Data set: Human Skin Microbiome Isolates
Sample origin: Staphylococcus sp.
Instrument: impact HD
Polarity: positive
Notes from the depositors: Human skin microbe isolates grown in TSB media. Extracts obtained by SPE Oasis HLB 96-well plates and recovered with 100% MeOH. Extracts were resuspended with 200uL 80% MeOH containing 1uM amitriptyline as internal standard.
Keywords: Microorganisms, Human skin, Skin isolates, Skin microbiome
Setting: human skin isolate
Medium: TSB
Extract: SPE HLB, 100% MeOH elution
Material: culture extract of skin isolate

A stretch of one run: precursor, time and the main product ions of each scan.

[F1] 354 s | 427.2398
84.0473 4
95.0539 4
109.0712 4
167.0846 7
299.2493 5
301.1059 4
311.2820 100
312.2853 22
315.1076 5
427.2386 11

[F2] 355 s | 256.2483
74.0221 3
88.0437 5
102.0616 12
116.0768 5
256.2481 100

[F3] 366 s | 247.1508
98.0294 7
103.0242 9
107.0311 7
120.0511 18
124.0596 100
125.0614 9
148.0631 28
153.0440 5
154.0502 8
165.0930 5

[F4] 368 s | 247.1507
70.0312 5
83.0299 4
107.0309 13
120.0509 17
124.0588 100
125.0630 6
148.0621 26
154.0512 18
165.0920 8

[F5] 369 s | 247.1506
70.0274 6
83.0267 9
98.0294 10
107.0309 7
120.0519 20
124.0592 100
125.0627 10
148.0625 19
149.0634 6
154.0501 21
165.0900 8
189.0930 5

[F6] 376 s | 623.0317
125.9640 4
269.9218 5
274.9189 4
287.9361 6
289.9294 8
290.9152 5
291.9268 4
311.9351 4
329.9486 5
331.9440 16
351.9519 10
353.9478 5
373.9550 4
393.9626 26
395.9581 4
413.9706 16
415.9674 14
455.9821 19
457.9800 7
475.9902 24
477.9850 39
540.0041 100
541.0079 9
558.0148 30
623.0317 81

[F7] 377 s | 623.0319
125.9641 4
204.9551 4
245.9201 4
269.9222 5
274.9174 3
287.9359 5
289.9308 9
290.9153 5
291.9256 5
309.9395 4
311.9366 4
329.9508 5
331.9437 14
333.9385 4
349.9552 3
351.9510 11
352.9380 3
353.9461 6
373.9558 5
391.9677 4
393.9632 24
395.9601 5
413.9700 16
415.9655 14
455.9821 20
457.9791 7
475.9890 24
477.9852 44
478.9795 3
540.0040 100
541.0064 9
558.0145 35
623.0318 78

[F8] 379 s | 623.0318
125.9637 5
269.9237 4
287.9354 5
289.9300 7
290.9156 5
291.9258 5
292.9097 3
309.9388 4
311.9365 3
329.9491 4
331.9428 13
333.9384 6
349.9543 4
351.9513 9
352.9359 3
353.9473 4
373.9563 5
393.9627 25
395.9593 4
413.9704 15
415.9654 14
455.9821 20
457.9806 7
475.9898 23
477.9853 38
540.0041 100
541.0067 10
558.0139 33
623.0319 73

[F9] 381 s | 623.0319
125.9636 4
248.9642 4
269.9234 6
287.9346 5
289.9307 8
290.9160 6
291.9265 4
309.9397 4
311.9347 4
329.9489 4
331.9431 13
333.9395 4
351.9501 10
353.9478 4
354.9297 3
371.9594 4
373.9552 7
393.9639 26
395.9572 4
413.9706 18
415.9659 14
455.9842 18
457.9799 7
475.9890 24
477.9857 41
478.9841 4
540.0038 100
541.0065 10
558.0153 33
623.0316 82

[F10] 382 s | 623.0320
125.9639 4
269.9235 6
274.9184 4
287.9365 5
289.9307 8
290.9145 5
291.9263 4
329.9478 4
331.9439 13
333.9387 5
349.9554 4
351.9500 11
352.9358 4
353.9454 6
373.9572 4
393.9632 26
395.9597 5
413.9694 17
415.9671 15
455.9828 23
457.9781 7
475.9897 24
477.9853 44
478.9815 4
540.0038 100
541.0054 9
558.0151 36
559.0162 4
623.0316 80

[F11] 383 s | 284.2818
83.0526 3
85.0663 2
88.0433 7
100.0442 3
102.0601 10
130.0960 3
186.1642 3
228.2127 3
284.2807 100

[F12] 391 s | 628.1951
73.0105 5
91.0274 4
149.0195 3
167.0319 5
207.0121 6
223.0478 35
224.0438 9
225.0278 24
226.0300 6
227.0216 6
266.9848 9
281.0376 9
282.0375 4
283.0373 4
283.2523 3
284.9958 30
285.9949 6
286.9881 5
299.0501 34
300.0513 12
301.0432 10
302.0475 4
341.0091 7
342.9976 4
355.0606 100
356.0583 34
357.0603 17
358.0607 3
359.0191 22
360.0214 8
361.0173 5
371.0935 11
372.0892 5
373.0787 5
429.0888 5
625.0352 12

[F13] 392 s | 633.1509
73.0123 5
91.0254 2
223.0455 19
224.0475 9
225.0329 8
226.0262 3
227.0295 3
228.0236 2
266.9875 5
281.0382 4
282.0363 4
283.0355 3
284.9958 14
286.0007 6
286.9942 9
287.9970 3
299.0500 16
300.0504 10
301.0471 13
302.0482 2
342.0136 2
343.0063 4
355.0587 16
356.0617 17
357.0587 30
358.0596 9
359.0403 4
360.0166 3
361.0140 8
362.0174 3
371.0930 3
372.0894 3
373.0934 4
374.0696 2
431.0813 3
633.1500 100

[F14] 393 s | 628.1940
73.0110 9
149.0205 6
167.0321 6
207.0135 5
223.0459 59
224.0473 14
225.0267 33
226.0255 5
227.0245 5
266.9852 12
268.9685 4
281.0381 12
282.0380 5
284.9966 47
285.9950 13
286.9935 6
297.0710 8
299.0490 45
300.0513 14
301.0495 7
303.0069 4
341.0073 4
342.0067 3
355.0601 100
356.0620 44
357.0592 17
358.0600 4
359.0187 28
360.0194 10
361.0188 5
371.0940 17
372.0930 6
373.0843 6
429.0823 7
430.0830 6
625.0341 6

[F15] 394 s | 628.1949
73.0118 14
91.0252 6
149.0208 7
167.0315 7
207.0132 6
223.0460 61
224.0476 13
225.0253 37
226.0254 10
227.0236 6
266.9836 17
267.9839 4
281.0376 16
282.0398 5
284.9965 51
285.9963 13
286.9957 7
297.0701 6
299.0495 69
300.0495 19
301.0469 9
303.0068 6
341.0080 10
355.0604 100
356.0605 47
357.0579 23
358.0561 5
359.0192 37
360.0219 12
361.0204 6
371.0913 17
372.0925 7
373.0735 6
429.0821 10
430.0817 4
625.0375 4

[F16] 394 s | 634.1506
73.0122 3
91.0257 2
149.0234 3
209.0121 2
223.0481 5
224.0465 11
225.0263 8
225.0444 10
226.0271 5
227.0226 8
228.0270 3
269.9842 4
271.9594 3
284.9944 7
285.9977 6
286.9932 11
287.9943 7
288.9938 2
299.0487 7
300.0487 7
301.0468 12
302.0494 8
355.0584 6
356.0623 9
357.0594 15
358.0584 10
359.0531 4
361.0172 8
362.0186 4
363.0188 2
374.0952 4
375.0812 4
634.1500 100

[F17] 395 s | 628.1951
73.0113 12
149.0202 6
167.0324 6
207.0132 6
223.0454 55
224.0453 20
225.0252 32
226.0271 9
227.0230 5
266.9845 10
267.9853 4
281.0366 20
283.0265 5
284.9967 47
285.9980 15
286.9950 9
297.0668 6
299.0487 51
300.0513 16
301.0473 7
303.0082 7
341.0069 5
355.0597 100
356.0609 36
357.0580 18
358.0563 6
359.0201 29
360.0201 9
361.0195 5
371.0914 11
372.0933 8
373.0721 5
429.0843 7
431.0862 4
625.0388 5

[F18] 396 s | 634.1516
73.0117 6
149.0186 4
194.9851 3
207.0115 5
223.0449 13
224.0468 6
225.0253 6
225.0448 10
226.0246 4
227.0320 7
229.0043 5
266.9817 4
283.0301 3
284.9923 9
285.9983 10
287.0000 8
287.9892 4
299.0524 8
300.0458 5
301.0458 11
302.0495 7
303.0498 4
355.0615 5
356.0619 14
357.0576 29
358.0594 20
359.0146 4
359.0544 8
360.0188 3
361.0157 8
362.0208 5
363.0095 3
373.0901 5
374.0923 8
375.0751 4
634.1499 100

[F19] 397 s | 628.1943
73.0106 11
91.0255 6
167.0348 13
207.0124 11
223.0460 52
224.0454 7
225.0240 36
226.0271 10
227.0210 7
266.9858 12
268.9747 6
281.0374 18
283.2481 8
284.9984 45
285.9941 14
286.9934 11
299.0492 49
300.0482 13
301.0466 6
304.0118 5
341.0121 11
343.0132 5
355.0600 100
356.0606 35
357.0593 19
358.0550 7
359.0170 33
360.0194 8
361.0175 8
370.3299 5
371.0886 17
372.0941 6
373.0836 6
429.0839 7
625.0340 27
626.5628 5

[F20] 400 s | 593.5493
309.3163 20
310.2999 100
311.3020 26
312.3093 6
327.3262 25
593.5511 20

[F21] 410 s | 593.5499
81.0360 6
309.3152 15
310.2989 100
311.3037 15
312.3021 3
327.3259 20
328.3246 5
329.3303 3
590.3879 4
593.5426 15

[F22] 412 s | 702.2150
73.0108 7
91.0256 4
149.0200 13
167.0321 8
223.0461 42
224.0451 12
225.0271 21
239.0784 5
266.9846 11
281.0377 12
284.9955 29
285.9984 10
297.0689 9
298.0683 3
299.0483 48
300.0500 16
301.0481 10
303.0072 3
341.0071 17
342.0088 4
355.0604 100
356.0609 36
357.0590 20
358.0592 6
359.0191 48
360.0190 18
361.0182 12
371.0926 29
372.0911 11
373.0841 7
429.0822 20
430.0840 10
431.0780 8
432.0860 3
445.1148 7
446.1187 4

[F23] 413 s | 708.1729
149.0233 3
167.0341 4
223.0445 4
224.0472 6
225.0383 9
227.0239 3
281.0338 3
285.0026 5
285.9973 4
286.9958 5
287.9949 3
299.0468 6
300.0492 6
301.0487 7
302.0539 2
342.0076 3
343.0000 3
344.0009 2
355.0603 10
356.0599 9
357.0597 16
358.0575 11
359.0202 4
359.0603 3
360.0260 5
361.0145 7
362.0199 7
363.0175 3
372.0902 4
374.0967 3
375.0837 2
430.0815 4
431.0837 4
537.4839 8
538.4841 4
708.1706 100

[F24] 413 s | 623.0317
125.9643 4
269.9233 4
274.9192 4
287.9345 5
289.9307 7
290.9136 5
291.9254 4
311.9362 4
329.9472 4
331.9430 14
333.9388 4
351.9502 9
352.9353 4
353.9461 4
373.9560 5
391.9694 4
393.9629 25
395.9603 3
413.9697 16
415.9655 14
455.9823 20
457.9777 6
475.9893 24
477.9852 39
478.9828 3
540.0032 100
541.0047 8
558.0157 32
623.0319 77

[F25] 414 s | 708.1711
149.0199 3
167.0328 3
223.0473 9
224.0457 7
225.0427 6
227.0226 2
281.0372 2
282.0370 3
284.9971 7
285.9960 4
286.9925 7
287.9956 3
299.0474 8
300.0501 5
301.0474 9
302.0475 3
342.0055 3
355.0613 12
356.0628 13
357.0585 21
358.0572 15
359.0219 6
359.0585 4
360.0191 6
361.0159 8
362.0190 7
363.0174 3
372.0924 4
373.0936 5
374.0943 3
376.0744 2
430.0839 2
431.0764 4
432.0783 4
537.4883 5
708.1724 100

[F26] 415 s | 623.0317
125.9643 5
247.9164 3
267.9262 3
269.9221 5
287.9336 5
289.9298 8
290.9142 5
291.9240 5
311.9358 4
329.9482 4
331.9440 13
333.9388 5
349.9559 3
351.9501 10
352.9357 4
353.9467 6
373.9570 6
391.9663 4
393.9629 26
395.9612 5
413.9699 16
415.9656 13
455.9823 21
457.9783 6
475.9893 24
477.9851 40
540.0041 100
541.0071 10
558.0142 34
559.0195 4
623.0320 72

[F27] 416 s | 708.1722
149.0204 4
190.8833 2
223.0458 7
224.0481 4
225.0424 6
226.0276 3
282.0375 2
284.9983 6
285.9967 3
286.9958 7
287.9997 2
299.0477 5
300.0479 8
301.0469 8
302.0461 3
343.0060 2
355.0597 12
356.0620 12
357.0583 19
358.0614 9
359.0154 3
359.0528 4
360.0217 4
361.0168 9
362.0172 4
372.0897 3
373.0891 4
374.0913 3
375.0741 2
430.0813 3
431.0834 7
432.0894 3
537.4832 6
538.4919 3
593.5453 2
708.1721 100

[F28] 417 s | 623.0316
125.9638 4
248.9646 3
269.9237 5
287.9345 6
289.9308 8
290.9141 5
291.9252 5
311.9360 4
329.9492 5
331.9439 13
333.9406 5
349.9561 4
351.9518 9
352.9324 4
353.9456 4
373.9558 5
391.9683 4
393.9633 26
395.9592 5
413.9708 17
415.9656 15
455.9823 22
457.9788 7
475.9889 23
477.9851 40
478.9815 3
540.0039 100
541.0062 10
558.0154 32
559.0176 3
623.0311 74

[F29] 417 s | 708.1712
223.0451 8
224.0471 6
225.0237 5
225.0432 5
226.0310 3
227.0206 3
239.0800 2
266.9879 4
283.0338 4
284.0391 3
284.9999 8
286.9945 5
287.9947 3
299.0480 8
300.0472 4
301.0451 11
302.0404 3
303.0093 3
355.0622 12
356.0612 15
357.0607 26
358.0570 10
359.0196 5
359.0509 4
360.0178 7
361.0208 10
362.0191 4
371.1039 3
373.0916 4
374.0926 8
429.0832 3
431.0805 7
433.0871 2
537.4865 14
538.4895 6
708.1707 100

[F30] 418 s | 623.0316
125.9641 5
245.9212 4
269.9226 4
287.9362 4
289.9292 8
290.9141 5
291.9275 4
311.9362 4
329.9462 5
331.9438 13
333.9382 4
351.9503 9
352.9352 4
353.9472 5
371.9601 3
373.9571 5
393.9622 27
395.9579 4
413.9709 17
415.9659 15
455.9825 22
457.9792 5
475.9894 23
477.9859 37
478.9844 3
540.0042 100
541.0070 8
558.0156 34
623.0319 74

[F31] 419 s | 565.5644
281.2811 20
282.2651 91
283.2681 29
284.2791 4
299.2933 21
300.2963 7
309.3151 19
310.2986 100
311.3021 23
312.3131 4
327.3289 17
328.3290 8

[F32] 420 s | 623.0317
125.9639 4
269.9232 4
287.9350 5
289.9300 8
290.9150 5
291.9261 5
329.9485 5
331.9440 14
333.9402 4
351.9515 10
353.9459 6
373.9556 5
391.9670 4
393.9631 23
395.9584 5
413.9702 18
415.9651 14
455.9832 21
457.9782 7
475.9905 24
477.9852 38
540.0040 100
541.0070 9
558.0146 31
623.0323 80

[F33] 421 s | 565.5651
281.2817 17
282.2667 100
283.2697 16
284.2794 6
299.2939 17
309.3143 14
310.2994 89
311.3030 26
327.3285 17
328.3279 4
565.5592 5

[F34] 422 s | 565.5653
281.2812 13
282.2661 99
283.2698 26
299.2925 17
309.3150 13
310.2980 100
311.3031 24
327.3277 18
328.3273 4
565.5728 4

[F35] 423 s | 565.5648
281.2798 15
282.2653 95
283.2704 27
284.2746 4
299.2922 21
300.2967 5
309.3159 17
310.2996 100
311.3024 24
327.3246 19
328.3308 6
565.5649 5

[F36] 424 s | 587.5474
237.1002 3
310.3011 3
455.9809 3
475.9875 3
558.0150 16
559.0224 4
585.4331 9
587.5460 100

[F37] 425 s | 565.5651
281.2815 14
282.2662 85
283.2688 18
299.2941 17
300.2941 4
309.3148 15
310.2988 100
311.3020 26
327.3251 14
328.3300 5
565.5654 3

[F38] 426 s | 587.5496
310.3001 2
393.9647 5
437.1854 2
558.0165 13
585.4331 3
586.0463 5
587.5472 100

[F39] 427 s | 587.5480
455.9836 2
475.9903 2
558.0131 17
559.0121 2
585.4290 4
587.5469 100

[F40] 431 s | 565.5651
281.2822 15
282.2659 100
283.2684 21
299.2931 19
300.2961 4
309.3144 17
310.2990 100
311.3013 23
312.3056 4
327.3264 17
328.3287 4
565.5613 3
